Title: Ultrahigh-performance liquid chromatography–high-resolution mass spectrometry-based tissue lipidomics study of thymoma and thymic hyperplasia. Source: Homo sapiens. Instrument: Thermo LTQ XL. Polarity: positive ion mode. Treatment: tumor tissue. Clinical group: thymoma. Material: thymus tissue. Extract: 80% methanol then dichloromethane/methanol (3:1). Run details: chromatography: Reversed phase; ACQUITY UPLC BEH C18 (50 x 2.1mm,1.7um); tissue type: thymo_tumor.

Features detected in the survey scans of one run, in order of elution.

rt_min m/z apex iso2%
7.24 758.937 2.4e4 -
7.24 759.007 2.1e4 -
7.24 759.354 1.9e4 -
7.24 759.041 1.9e4 -
7.24 758.140 1.7e4 -
7.24 760.135 1.6e4 -
7.24 758.073 1.6e4 -
7.24 760.409 1.5e4 -
7.24 761.048 1.5e4 -
7.24 1181.749 1.4e4 -
7.24 192.977 1.4e4 -
7.26 758.424 7.3e4 21
7.26 196.818 7.0e4 -
7.26 283.741 5.6e4 -
7.26 820.581 4.1e4 -
7.26 758.879 3.9e4 -
7.26 189.895 3.8e4 -
7.26 759.177 3.1e4 -
7.26 862.619 3.0e4 -
7.26 758.954 2.4e4 -
7.26 682.556 2.0e4 -
7.26 171.463 2.0e4 -
7.26 196.898 1.7e4 -
7.26 761.126 1.4e4 -
7.26 651.488 1.2e4 -
7.27 758.713 7.1e4 -
7.27 784.505 3.3e4 -
7.27 198.712 2.9e4 -
7.27 192.855 2.5e4 -
7.28 784.632 9.6e4 -
7.28 785.542 6.3e4 -
7.28 171.352 3.6e4 -
7.28 784.455 3.4e4 -
7.28 758.290 2.2e4 -
7.28 742.573 2.1e4 -
7.28 758.898 1.8e4 -
7.28 192.984 1.3e4 -
7.28 761.253 1.1e4 -
7.30 785.622 7.9e4 -
7.30 273.493 3.5e4 -
7.30 784.472 3.3e4 -
7.30 784.757 2.9e4 -
7.30 718.592 2.7e4 -
7.30 784.404 2.6e4 -
7.30 171.463 2.4e4 -
7.30 785.498 2.2e4 -
7.30 794.835 2.2e4 -
7.30 196.739 1.5e4 -
7.31 784.512 7.4e4 -
7.31 784.691 4.1e4 -
7.31 784.389 3.0e4 -
7.31 784.439 2.8e4 -
7.31 740.555 2.0e4 -
7.31 758.882 1.7e4 -
7.31 784.315 1.2e4 -
7.31 796.073 1.2e4 -
7.33 784.529 8.5e4 -
7.33 784.649 8.1e4 -
7.33 740.546 2.8e4 -
7.33 740.498 2.6e4 -
7.33 784.808 2.3e4 -
7.33 429.270 2.0e4 -
7.33 198.704 1.4e4 -
7.33 784.880 1.2e4 -
7.34 785.550 7.7e4 -
7.34 784.641 6.8e4 -
7.34 784.674 3.4e4 -
7.34 690.505 2.7e4 -
7.34 900.552 1.5e4 -
7.34 784.296 1.4e4 -
7.34 813.543 1.3e4 -
7.36 784.665 5.4e4 -
7.36 784.480 4.4e4 -
7.36 784.495 4.3e4 -
7.36 784.700 4.1e4 -
7.36 784.463 3.5e4 -
7.36 787.609 3.3e4 -
7.36 198.714 2.7e4 -
7.36 807.568 2.3e4 -
7.36 784.262 1.9e4 -
7.36 784.305 1.5e4 -
7.36 198.723 1.4e4 -
7.36 784.346 1.4e4 -
7.36 784.274 1.1e4 -
7.37 784.682 4.6e4 -
7.37 736.584 3.8e4 -
7.37 784.447 3.2e4 -
7.37 784.431 2.6e4 -
7.37 784.413 2.1e4 -
7.37 794.846 1.8e4 -
7.37 785.751 1.5e4 -
7.37 784.907 1.5e4 -
7.37 599.469 1.3e4 -
7.39 716.557 1.7e4 -
7.40 196.821 4.4e4 -
7.40 785.657 2.9e4 -
7.40 842.622 1.9e4 -
7.42 768.588 2.0e4 -
7.42 538.517 1.9e4 -
7.42 705.632 1.7e4 -
